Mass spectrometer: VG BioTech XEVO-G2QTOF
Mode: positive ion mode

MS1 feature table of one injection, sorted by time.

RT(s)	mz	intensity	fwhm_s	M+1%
57	121.028	7.5e2	3	-
57	205.118	7.3e2	2	-
57	495.024	5.7e2	1	-
57	384.086	4.5e2	2	-
57	523.177	4.1e2	1	-
57	289.090	8.7e2	3	-
57	544.142	8.6e2	1	-
57	158.117	7.1e2	3	-
57	541.150	4.2e2	2	-
57	705.176	4.2e2	1	-
57	215.135	4.0e2	1	-
57	900.197	3.9e2	1	-
57	173.129	3.8e2	2	-
57	204.087	1.1e3	2	-
57	344.128	6.2e2	1	-
57	723.191	5.7e2	2	-
57	945.269	4.3e2	1	-
57	541.142	4.0e2	1	75
57	146.053	3.7e2	3	-
57	429.923	3.7e2	1	-
57	199.060	3.6e2	0	-
57	558.088	1.1e3	3	-
57	229.155	8.8e2	3	-
57	603.148	6.9e2	1	-
57	131.125	4.4e2	1	-
57	685.236	4.2e2	2	-
57	739.165	4.2e2	1	-
57	99.044	9.4e2	3	-
57	173.022	6.7e2	1	-
57	646.260	6.3e2	2	-
57	686.245	6.0e2	1	31
57	523.190	5.8e2	1	-
57	705.184	4.9e2	1	-
57	525.168	4.8e2	2	-
57	131.128	4.5e2	1	-
57	153.074	4.3e2	1	-
57	166.087	4.1e2	3	-
57	370.084	4.0e2	2	-
57	576.098	1.0e3	2	-
57	136.075	6.6e2	2	-
57	344.133	6.1e2	2	-
57	168.066	4.0e2	1	-
57	363.071	3.7e2	2	-
57	306.003	8.0e2	5	-
57	128.042	6.9e2	2	-
57	414.046	6.8e2	3	-
57	190.107	5.5e2	3	-
57	243.027	4.8e2	1	-
57	81.034	4.2e2	2	-
57	354.109	3.9e2	2	-
57	836.119	9.6e2	1	-
57	124.039	8.4e2	2	-
57	231.095	5.7e2	3	-
57	128.070	3.8e2	1	-
58	294.006	6.0e2	1	-
58	256.082	5.6e2	4	-
58	146.116	5.0e2	2	-
58	233.983	4.0e2	3	-
58	143.033	8.0e2	5	-
58	262.035	5.8e2	1	-
58	173.020	5.8e2	2	-
58	294.001	4.8e2	1	-
58	545.130	4.4e2	1	-
58	337.088	9.6e2	2	-
58	494.001	6.2e2	1	-
58	158.052	4.6e2	2	-
58	723.198	4.4e2	2	-
58	253.071	4.2e2	2	-
58	326.125	3.8e2	1	-
58	259.081	3.7e2	3	-
58	544.135	9.5e2	3	-
58	241.156	5.0e2	2	-
58	133.049	4.0e2	3	-
58	70.065	3.9e2	2	-
58	494.017	5.8e2	1	-
58	146.119	5.2e2	2	-
58	230.990	5.2e2	1	-
58	397.037	5.1e2	4	-
58	836.127	1.0e3	3	-
58	429.930	6.7e2	3	-
58	152.057	3.9e2	1	-
58	186.112	1.0e3	4	-
58	837.126	9.0e2	1	23
58	307.097	5.8e2	2	-
58	152.055	4.8e2	2	-
58	577.100	3.8e2	3	-
58	368.009	3.8e2	1	41
58	426.049	4.9e2	1	-
58	131.033	3.8e2	4	-
58	276.997	3.7e2	1	-
58	174.075	9.1e2	3	-
58	190.104	4.6e2	1	-
59	494.010	8.3e2	1	-
59	463.064	5.7e2	2	-
59	494.015	5.5e2	2	-
59	738.135	5.1e2	1	-
59	109.029	5.0e2	1	-
59	460.202	1.1e3	3	-
59	169.036	6.6e2	3	-
59	256.079	4.9e2	1	-
59	384.079	4.5e2	1	-
59	277.032	8.8e2	2	-
59	324.014	7.1e2	2	-
59	836.125	4.4e2	1	-
59	289.086	4.4e2	1	-
59	429.936	4.0e2	1	-
59	241.155	4.0e2	1	-
59	161.045	4.2e2	2	-
59	291.045	6.2e2	1	-
59	129.016	3.9e2	1	-
60	97.032	3.8e2	1	-
60	72.081	8.2e2	2	-
60	543.127	7.4e2	2	-
60	335.074	5.8e2	2	-
60	205.946	4.6e2	0	-
60	495.010	8.1e2	2	-
60	138.054	5.8e2	2	-
60	517.002	4.2e2	2	-
60	305.030	3.9e2	1	-
61	129.018	4.1e2	1	-
61	405.007	6.0e2	3	-
61	144.105	4.8e2	1	-
61	463.056	4.2e2	1	-
61	205.948	6.4e2	1	-
61	494.008	4.9e2	1	-
61	336.013	4.9e2	2	-
61	463.064	5.2e2	2	-
62	383.082	7.1e2	1	-
62	322.969	4.2e2	1	-
62	383.070	6.2e2	1	-
62	495.011	7.9e2	1	-
62	230.989	8.4e2	6	-
62	128.109	5.1e2	3	-
62	141.955	4.2e2	1	-
62	405.010	6.5e2	1	-
62	160.066	4.0e2	1	-
63	175.026	7.0e2	1	-
63	275.986	6.0e2	2	-
63	495.006	4.2e2	2	-
63	277.032	3.9e2	3	-
63	172.060	3.8e2	4	-
63	405.002	5.0e2	2	-
63	396.040	4.1e2	2	-
63	89.025	4.0e2	2	-
65	131.033	5.3e2	5	-
65	286.925	4.5e2	3	-
65	230.988	7.1e2	3	-
65	285.911	6.0e2	4	-
65	171.029	4.9e2	2	-
65	229.975	4.6e2	2	-
66	230.991	5.7e2	2	-
66	113.963	4.6e2	3	-
66	241.927	4.4e2	1	-
66	322.967	1.0e3	3	20
66	293.010	4.0e2	2	-
66	275.974	4.2e2	1	-
66	286.917	7.2e2	2	-
66	128.948	4.3e2	1	-
66	89.023	6.9e2	4	-
67	277.935	8.6e2	5	-
67	231.967	5.9e2	2	-
67	291.014	3.7e2	1	-
67	161.044	3.8e2	2	-
67	285.909	5.5e2	2	-
67	333.966	3.7e2	1	-
67	158.961	5.3e2	2	15
67	275.982	3.9e2	1	-
67	381.078	4.5e2	1	-
67	231.968	6.2e2	1	-
68	263.016	6.8e2	3	-
68	177.955	4.7e2	2	-
68	159.945	4.1e2	1	-
68	277.933	7.5e2	1	13
68	381.073	4.2e2	1	-
68	277.937	8.2e2	2	-
69	286.918	7.8e2	1	-
69	230.988	5.7e2	3	-
69	139.038	3.9e2	2	-
69	230.994	4.3e2	1	-
69	381.081	4.1e2	1	17
70	277.934	6.7e2	2	-
70	263.014	4.5e2	2	-
70	277.962	4.0e2	1	-
70	277.977	5.6e2	1	-
70	141.958	7.0e2	4	-
70	285.913	4.5e2	1	-
70	128.951	5.9e2	4	-
71	335.977	7.4e2	5	-
71	130.966	5.3e2	8	-
71	160.063	3.7e2	2	-
71	201.956	4.5e2	2	-
71	230.989	5.7e2	2	-
72	175.020	6.3e2	1	-
72	113.964	4.0e2	2	-
72	189.042	6.1e2	2	-
72	130.120	4.0e2	1	-
72	158.961	9.9e2	7	-
73	335.978	8.3e2	4	-
73	131.034	3.8e2	3	-
73	160.097	3.8e2	3	-
73	299.936	3.6e2	1	-
74	263.016	3.7e2	2	-
74	202.952	6.2e2	5	-
74	335.970	5.8e2	1	-
74	124.039	5.4e2	2	-
74	381.076	3.8e2	1	-
74	189.034	3.8e2	1	15
74	201.956	9.4e2	1	-
74	438.972	5.4e2	1	-
75	115.038	4.3e2	1	-
75	175.024	9.8e2	7	-
75	128.948	4.3e2	2	-
75	146.119	3.9e2	1	-
75	291.954	7.5e2	2	-
75	128.953	4.9e2	2	-
75	343.917	4.5e2	4	-
75	202.951	6.5e2	1	-
75	186.113	5.1e2	3	-
76	130.087	3.8e2	2	-
76	187.940	3.7e2	1	-
76	394.982	4.3e2	1	-
76	335.941	7.6e2	4	-
77	343.917	3.8e2	1	-
77	160.096	5.2e2	1	-
77	202.952	4.2e2	1	-
78	394.985	4.1e2	3	-
78	133.141	5.6e2	2	-
79	335.974	4.4e2	2	-
79	141.958	7.7e2	8	-
79	130.024	3.8e2	2	-
80	142.122	6.6e2	2	-
80	189.039	4.1e2	1	-
80	291.945	3.6e2	2	-
80	133.031	4.4e2	1	-
80	175.019	5.4e2	1	-
80	150.059	5.6e2	4	-
80	335.942	9.0e2	4	-
81	202.952	4.2e2	1	-
81	202.958	3.7e2	2	-
81	172.979	5.1e2	1	-
82	130.964	3.8e2	1	-
82	438.980	8.8e2	3	-
82	172.976	6.8e2	1	-
82	242.983	3.9e2	1	-
83	291.952	8.0e2	1	-
83	335.949	7.0e2	0	-
83	172.976	4.6e2	1	-
83	263.958	9.1e2	1	-
83	193.033	3.9e2	1	-
84	394.986	6.2e2	2	-
84	140.006	4.6e2	3	-
85	343.910	3.6e2	1	-
85	202.953	4.2e2	1	-
86	114.055	4.0e2	4	-
86	140.004	5.6e2	1	-
86	394.995	4.5e2	1	-
86	215.015	3.6e2	0	-
87	291.951	9.4e2	4	-
87	193.034	4.5e2	1	-
88	130.050	4.3e2	4	-
88	215.018	3.8e2	2	-
88	172.097	8.7e2	7	-
89	198.150	7.8e2	3	-
89	439.986	3.8e2	0	-
89	230.988	1.1e3	1	-
89	215.015	4.9e2	1	-
90	172.100	5.0e2	1	-
90	291.952	1.1e3	4	-
90	391.992	4.3e2	1	-
90	68.996	3.7e2	1	-
90	202.956	4.1e2	0	-
90	158.017	3.8e2	1	-
91	263.956	1.1e3	13	-
91	215.014	6.3e2	1	-
91	407.029	4.0e2	2	-
91	130.022	7.6e2	6	-
91	440.983	4.6e2	3	-
91	121.066	4.2e2	0	-
91	193.035	5.1e2	2	-
91	287.980	4.9e2	1	-
91	144.103	5.3e2	1	-
91	439.987	3.8e2	1	-
91	242.982	4.1e2	4	-
91	409.024	7.7e2	1	-
91	140.006	5.8e2	1	-
92	394.984	7.1e2	2	-
92	172.097	5.9e2	3	-
92	114.055	4.0e2	1	-
92	391.985	4.1e2	2	-
92	409.011	4.0e2	1	-
93	230.993	8.5e2	1	-
93	182.080	4.1e2	1	-
93	202.957	4.9e2	1	-
93	439.982	3.6e2	3	-
93	230.989	8.5e2	3	-
93	160.097	4.0e2	1	-
94	394.992	5.0e2	1	-
94	394.986	5.7e2	2	-
96	437.963	7.9e2	2	-
96	148.060	4.4e2	3	-
96	160.108	3.7e2	1	-
96	121.068	5.1e2	3	11
96	202.951	4.6e2	4	-
96	160.114	3.7e2	1	-
97	393.989	7.3e2	2	-
97	182.081	6.1e2	5	-
97	291.954	4.1e2	1	-
97	200.164	3.8e2	5	-
98	291.950	5.2e2	2	-
98	114.055	4.2e2	5	-
98	202.952	4.1e2	1	-
98	202.948	3.7e2	1	-
99	393.979	5.5e2	3	-
100	130.968	5.7e2	1	-
101	263.953	5.0e2	0	-
101	291.952	5.7e2	2	-
102	153.040	4.4e2	4	-
102	186.956	4.5e2	1	-
103	182.080	8.8e2	2	16
104	291.949	3.9e2	1	-
104	136.077	5.1e2	2	-
104	128.950	6.0e2	8	-
104	332.140	3.8e2	2	-
104	130.049	9.5e2	5	-
104	198.148	3.6e2	1	-
104	202.952	5.9e2	6	-
105	148.061	4.4e2	1	-
105	200.162	4.7e2	2	-
105	198.144	3.7e2	1	-
105	202.948	3.8e2	2	-
105	241.154	7.1e2	5	-
106	198.148	6.9e2	2	-
106	202.181	5.4e2	1	-
106	101.023	9.3e2	3	-
107	136.075	9.6e2	5	-
107	158.004	3.8e2	1	-
108	221.092	5.7e2	2	-
108	242.141	4.1e2	2	-
108	175.085	4.0e2	2	-
108	142.122	5.7e2	4	-
108	176.091	3.9e2	1	-
109	142.122	5.7e2	1	-
109	136.073	3.9e2	1	-
109	200.160	6.3e2	1	-
109	169.976	3.8e2	1	-
110	142.120	4.7e2	1	-
110	268.100	3.9e2	0	-
110	176.092	4.0e2	1	-
111	198.148	4.8e2	3	-
111	268.114	4.4e2	1	-
112	241.155	6.7e2	2	-
112	186.956	5.3e2	10	-
112	229.153	3.9e2	2	-
113	237.088	3.9e2	1	-
113	241.157	6.2e2	1	-
113	237.083	5.6e2	1	-
113	202.954	4.4e2	1	-
114	241.152	4.9e2	1	-
114	182.983	4.1e2	1	-
114	152.058	3.6e2	1	-
114	128.950	5.9e2	14	-
115	169.975	4.4e2	1	-
115	139.003	5.0e2	2	-
116	152.056	5.7e2	3	-
116	169.977	3.9e2	3	-
116	142.122	1.1e3	4	13
117	202.952	5.1e2	2	-
118	229.154	5.4e2	2	-
118	202.948	5.7e2	2	-
118	116.052	3.7e2	2	-
118	325.141	6.9e2	2	-
118	146.061	4.2e2	1	-
119	237.085	5.4e2	3	-
119	128.952	6.8e2	1	-
119	202.952	5.4e2	2	-
120	325.138	3.9e2	1	-
120	141.955	4.3e2	1	-
121	175.087	4.9e2	2	-
121	114.055	3.7e2	2	-
121	163.085	5.7e2	1	-
122	203.082	1.1e3	1	-
122	182.984	4.2e2	1	-
122	141.957	5.1e2	1	-
122	202.953	5.1e2	2	-
122	152.075	4.4e2	1	-
122	319.037	3.8e2	1	-
123	306.102	8.8e2	2	-
123	319.052	4.2e2	1	-
123	306.098	7.1e2	1	-
123	476.129	3.7e2	1	-
123	318.041	5.7e2	1	-
123	141.958	5.5e2	6	-
123	319.046	4.2e2	2	-
124	318.036	5.8e2	0	-
124	145.049	6.7e2	2	-
124	127.038	5.0e2	3	-
124	282.156	3.7e2	3	-
124	318.040	6.9e2	1	-
124	152.078	6.0e2	3	-
124	233.983	5.8e2	2	-
